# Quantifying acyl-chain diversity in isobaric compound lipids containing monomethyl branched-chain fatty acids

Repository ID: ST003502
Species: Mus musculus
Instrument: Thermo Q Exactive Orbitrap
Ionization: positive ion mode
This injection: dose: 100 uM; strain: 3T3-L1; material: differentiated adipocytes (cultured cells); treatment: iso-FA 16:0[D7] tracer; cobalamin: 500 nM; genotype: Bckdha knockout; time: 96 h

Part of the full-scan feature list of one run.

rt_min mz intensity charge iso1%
25.01 879.8136 1.6e7 1 61
25.01 912.8733 8.8e6 1 58
25.03 789.7668 4.3e7 1 53
25.05 922.7850 1.6e7 1 66
25.05 478.3885 8.8e6 1 30
25.05 843.8852 7.6e6 1 55
25.05 464.3729 4.9e6 1 30
25.05 492.4042 3.6e6 1 37
25.05 436.3415 3.5e6 1 30
25.07 860.7691 3.9e7 1 61
25.10 839.7090 5.1e6 1 58
25.11 834.7546 1.2e8 1 58
25.11 896.7693 2.3e7 1 62
25.11 818.7239 9.2e6 1 64
25.11 792.7067 6.2e6 1 48
25.11 801.7674 5.8e6 1 49
25.11 663.4535 3.8e6 1 42
25.14 836.8415 6.7e8 1 56
25.14 835.8357 3.1e7 - -
25.14 906.9193 2.4e7 1 60
25.14 892.9039 1.5e7 1 52
25.14 920.9352 1.3e7 1 59
25.14 878.8878 8.3e6 1 55
25.14 565.5903 7.7e6 1 37
25.14 931.8453 6.6e6 1 65
25.16 898.7838 2.0e7 1 60
25.16 864.8707 1.8e7 1 60
25.16 878.8161 4.6e6 - -
25.17 808.7386 1.3e8 1 53
25.18 810.8260 1.3e8 1 53
25.18 905.8292 2.7e7 1 62
25.18 879.8137 2.1e7 1 59
25.18 809.8190 6.5e6 - -
25.18 880.9023 6.3e6 1 48
25.18 813.6936 4.1e6 1 56
25.20 862.8565 2.9e7 1 63
25.21 782.7226 3.6e7 1 55
25.25 820.7387 4.1e7 1 53
25.25 883.8431 2.2e7 1 56
25.25 794.7229 1.2e7 1 61
25.25 827.7831 1.1e7 - -
25.25 818.7227 1.0e7 1 53
25.25 897.8601 9.0e6 1 82
25.25 792.7071 5.9e6 - -
25.25 801.7670 4.6e6 - -
25.27 855.8134 9.6e8 1 60
25.27 925.8916 3.1e7 1 58
25.27 854.8078 2.2e7 - -
25.27 911.8756 1.8e7 1 63
25.27 939.9068 1.4e7 1 71
25.27 584.5624 1.1e7 1 41
25.27 869.8273 4.6e6 - -
25.30 1672.5328 4.5e6 1 98
25.31 924.8011 8.7e6 1 63
25.33 556.5310 2.7e7 1 34
25.33 871.8447 1.3e7 1 62
25.33 870.8274 3.5e6 - -
25.34 829.7982 1.4e9 1 56
25.34 899.8755 3.9e7 1 63
25.34 828.7926 3.6e7 - -
25.34 885.8593 2.2e7 1 65
25.34 913.8905 1.9e7 1 59
25.34 1646.5160 4.4e6 1 125
25.34 850.7280 4.2e6 1 42
25.35 558.5470 1.9e7 1 35
25.35 859.8334 7.2e6 1 40
25.35 530.5153 5.9e6 1 34
25.37 803.7823 2.0e8 1 54
25.37 881.8281 2.8e7 1 64
25.37 898.7847 2.3e7 1 68
25.37 802.7757 5.0e6 - -
25.38 873.8577 8.1e6 1 60
25.40 872.7697 1.5e7 - -
25.40 944.8629 8.6e6 1 70
25.40 902.8142 6.3e6 1 60
25.40 958.8780 3.9e6 1 76
25.41 874.7846 3.7e8 1 63
25.41 879.7397 1.7e7 1 60
25.42 930.8471 4.6e6 1 86
25.42 603.5339 3.6e6 1 44
25.45 918.8473 4.0e7 1 63
25.45 853.7239 3.3e7 1 54
25.45 904.8316 2.2e7 1 67
25.45 575.5027 2.2e7 1 34
25.45 932.8628 2.0e7 1 66
25.45 890.8159 1.1e7 1 64
25.47 848.7696 1.5e9 1 60
25.47 577.5186 1.7e7 1 45
25.48 880.7750 3.5e6 1 75
25.49 852.7880 1.1e7 - -
25.52 822.7542 1.6e9 1 57
25.52 549.4871 5.3e7 1 39
25.52 828.7120 1.5e7 1 35
25.52 1627.4756 3.5e6 1 104
25.54 551.5033 2.2e7 1 40
25.54 906.8467 2.0e7 1 63
25.54 864.7972 1.2e7 - -
25.55 878.8157 2.0e7 1 63
25.56 892.8314 3.7e7 1 63
25.56 1632.4286 4.0e6 1 119
25.56 843.6835 3.6e6 - -
25.58 796.7383 2.9e8 1 55
25.58 827.7083 2.6e7 - -
25.58 523.4714 1.1e7 1 42
25.58 865.8030 7.7e6 - -
25.59 820.7395 9.6e6 1 62
25.59 846.7530 3.9e6 - -
25.59 818.7221 3.4e6 1 66
25.61 866.8149 1.0e7 1 61
25.61 853.8002 3.7e6 - -
25.62 869.8284 1.6e7 1 61
25.62 801.6938 5.2e6 1 53
25.62 879.7410 5.0e6 - -
25.65 804.7437 3.9e6 1 53
25.68 843.8134 5.9e7 1 58
25.69 845.9010 1.2e8 1 55
25.69 908.8505 6.7e6 1 37
25.69 915.9790 3.9e6 1 57
25.71 844.8944 7.7e6 - -
25.71 850.8547 4.4e6 1 54
25.71 873.9316 3.9e6 1 59
25.73 841.7251 3.5e6 1 70
25.75 817.7981 3.4e7 1 55
25.75 882.8323 5.9e6 - -
25.76 882.7892 4.1e6 1 72
25.78 810.7540 1.4e7 1 58
25.82 862.7854 5.6e7 1 60
25.82 869.8274 1.6e7 1 64
25.82 890.8873 5.8e6 - -
25.83 864.8726 3.7e8 1 57
25.83 863.8660 1.7e7 - -
25.83 892.9032 1.2e7 1 57
25.83 934.9508 1.1e7 1 70
25.83 926.8158 7.6e6 1 59
25.83 920.9348 7.5e6 1 60
25.83 948.9662 7.0e6 1 67
25.83 891.8900 5.9e6 - -
25.83 906.9190 5.0e6 1 66
25.85 924.8002 3.4e6 1 62
25.88 836.7700 8.9e7 1 59
25.89 838.8571 4.1e8 1 56
25.89 900.8001 1.8e7 1 65
25.89 908.9347 1.4e7 1 58
25.89 894.9183 8.8e6 1 61
25.89 565.5903 7.9e6 1 40
25.89 922.9502 7.5e6 1 63
25.89 880.9037 6.0e6 1 56
25.91 837.8509 2.0e7 - -
25.95 810.7537 3.6e7 1 61
25.95 888.7991 1.7e7 1 67
25.95 907.8445 1.2e7 1 61
25.95 806.7589 9.3e6 1 57
25.95 535.5078 7.9e6 1 42
25.96 883.8442 3.2e8 1 61
25.96 953.9224 1.0e7 1 66
25.96 911.8746 8.0e6 1 61
25.96 882.8381 7.9e6 - -
25.96 939.9068 5.5e6 1 66
25.96 967.9382 5.4e6 1 66
25.96 780.7423 3.7e6 1 58
25.96 925.8914 3.6e6 1 66
26.02 822.7531 2.0e7 1 64
26.02 848.7704 1.5e7 1 56
26.02 820.7375 1.5e7 1 54
26.02 829.7973 8.9e6 - -
26.02 846.7550 6.2e6 1 50
26.02 818.7226 5.8e6 1 51
26.02 827.7824 5.3e6 1 56
26.02 855.8131 5.0e6 - -
26.02 794.7223 4.4e6 1 47
26.04 857.8290 8.8e8 1 59
26.04 927.9064 2.9e7 1 64
26.04 856.8232 2.1e7 - -
26.04 913.8904 1.8e7 1 63
26.04 941.9216 1.4e7 1 61
26.04 584.5621 1.3e7 1 41
26.04 899.8745 9.8e6 1 65
26.05 889.8354 5.4e6 1 66
26.05 1702.5788 3.7e6 1 120
26.08 926.8159 7.1e6 1 66
26.11 831.8134 5.7e8 1 56
26.11 902.8158 9.5e7 1 62
26.11 558.5465 2.1e7 1 39
26.11 901.8909 2.1e7 1 70
26.11 915.9049 1.1e7 1 58
26.11 873.8597 7.3e6 1 69
26.11 907.7720 5.3e6 1 56
26.11 852.8721 4.9e6 1 63
26.12 830.8070 1.4e7 - -
26.12 887.8745 1.3e7 1 57
26.14 900.8002 9.7e6 1 70
26.15 603.5340 5.3e6 1 44
26.18 876.8003 4.8e8 1 61
26.18 932.8628 8.6e6 1 64
26.18 905.8307 8.3e6 - -
26.19 881.7552 1.8e7 1 62
26.19 946.8784 1.6e7 1 58
26.19 960.8940 7.8e6 1 73
26.19 918.8468 4.9e6 1 64
26.22 871.8443 1.2e7 1 58
26.24 577.5182 3.2e7 1 40
26.25 850.7853 1.0e9 1 58
26.25 920.8627 3.5e7 1 65
26.25 906.8469 2.0e7 1 60
26.25 934.8781 1.7e7 1 71
26.25 892.8302 1.1e7 1 60
26.25 1688.4921 4.0e6 1 124
26.26 855.7395 2.4e7 1 57
26.26 882.7906 4.9e6 1 68
26.28 822.7538 1.4e7 1 44
26.28 820.7387 9.1e6 1 72
26.28 848.7696 9.0e6 1 61
26.28 846.7532 4.1e6 1 59
26.31 845.8291 1.5e7 1 55
26.32 824.7699 8.5e8 1 58
26.32 551.5027 5.1e7 1 39
26.32 894.8471 2.9e7 1 61
26.32 829.7241 2.1e7 1 60
26.32 880.8309 1.9e7 1 61
26.32 908.8617 1.5e7 1 71
26.32 867.8185 6.6e6 1 38
26.32 1662.4759 4.8e6 1 99
26.32 845.6981 3.7e6 - -
26.35 822.7544 1.9e7 1 47
26.35 820.7392 1.7e7 1 52
26.35 848.7689 1.4e7 1 55
26.35 829.7944 9.2e6 1 63
26.35 846.7526 6.0e6 1 60
26.35 855.8093 5.9e6 1 55
26.35 818.7229 5.6e6 1 56
26.35 794.7227 4.7e6 1 47
26.35 1636.4605 4.5e6 1 124
26.35 891.8524 4.2e6 - -
26.35 874.7850 3.6e6 1 64
26.35 792.7082 3.5e6 1 64
26.36 866.8125 1.1e7 - -
26.36 832.7741 4.1e6 1 57
26.42 806.7594 9.1e6 1 54
26.42 549.4872 6.4e6 1 43
26.45 864.8006 3.7e7 1 59
26.45 873.9318 5.1e6 1 54
26.45 841.8339 3.9e6 1 63
26.48 910.8210 3.9e6 1 68
26.48 818.7232 3.5e6 - -
26.52 838.7853 2.8e7 1 60
26.52 542.5520 3.8e6 1 40
26.54 815.8189 1.1e7 1 57
26.54 890.8159 9.6e6 1 61
26.54 544.5677 6.6e6 1 38
26.57 884.8064 7.1e6 1 60
26.58 892.9040 1.9e7 1 59
26.62 561.5236 3.6e6 1 39
26.65 834.7905 1.6e7 1 58
26.65 928.8321 4.6e6 1 63
26.67 866.8885 3.6e7 1 59
26.67 563.5393 6.2e6 1 38
26.71 911.8758 1.5e7 1 65
26.73 839.7879 7.8e6 - -
26.74 902.8163 5.3e6 1 65
26.76 813.7298 4.9e6 1 53
26.77 808.7748 2.5e7 1 57
26.77 535.5081 1.6e7 1 39
26.77 537.5236 1.4e7 1 38
26.78 913.8870 6.0e6 1 50
26.80 885.8604 1.0e8 1 60
26.80 890.8150 8.6e6 1 57
26.83 509.4922 5.2e6 1 34
26.84 782.7588 4.4e6 1 56
26.86 930.8473 6.6e6 1 74
26.89 859.8448 9.7e7 1 59
26.89 864.7997 6.6e6 1 56
26.94 904.8319 6.4e7 1 64
26.94 909.7871 5.2e6 1 61
26.94 841.8343 3.9e6 1 65
26.96 822.7535 5.5e6 1 50
26.96 820.7383 4.7e6 1 51
26.96 848.7690 4.1e6 1 60
27.02 878.8166 1.7e8 1 62
27.02 907.8469 5.5e6 - -
27.02 948.8943 5.1e6 1 67
27.03 883.7712 1.1e7 1 62
27.03 934.8785 4.2e6 1 70
27.03 962.9096 3.7e6 1 76
27.07 822.7531 4.1e6 1 49
27.13 852.8012 1.5e8 1 59
27.13 857.7558 8.6e6 1 63
27.13 579.5342 4.8e6 1 44
27.13 922.8788 4.5e6 1 63
27.15 908.8622 3.8e6 1 63
27.15 936.8938 3.4e6 1 76
27.17 834.7907 6.6e6 1 59
27.17 577.5185 4.5e6 1 37
27.26 570.5833 4.3e6 1 39
27.29 843.8503 9.7e6 1 58
27.41 544.5678 1.1e7 1 36
27.41 862.8218 8.7e6 1 60
27.41 817.8346 8.4e6 1 52
27.51 563.5394 1.3e7 1 41
27.52 836.8062 1.7e7 1 59
27.52 841.7614 4.8e6 1 55
27.60 913.8918 4.3e6 1 65
27.63 537.5239 2.7e7 1 39
27.65 810.7908 1.4e7 1 57
27.65 815.7459 5.1e6 1 55
27.70 822.7538 7.5e6 1 55
27.70 932.8639 6.7e6 1 69
27.70 820.7386 6.4e6 1 54
27.70 848.7695 6.1e6 1 57
27.70 850.7846 5.1e6 1 54
27.70 824.7684 3.8e6 1 49
27.70 829.7978 3.7e6 1 56
27.72 887.8765 6.4e6 1 64
27.82 906.8483 1.2e7 1 65
27.88 822.7541 4.3e6 1 54
27.96 880.8325 1.2e7 1 63
28.20 822.7536 4.5e6 1 51
28.27 822.7535 4.9e6 1 50
28.27 820.7385 3.9e6 1 55
28.27 848.7694 3.7e6 1 55
28.36 822.7537 4.2e6 1 54
28.36 820.7385 3.6e6 1 56
28.55 369.3513 5.8e6 1 29
28.82 822.7536 4.7e6 1 53
28.82 820.7383 3.8e6 1 55
28.82 848.7694 3.5e6 1 58
29.01 850.7846 4.1e6 1 58
29.01 822.7538 3.9e6 1 59
30.47 822.7538 4.4e6 1 54
30.47 850.7847 4.0e6 1 55
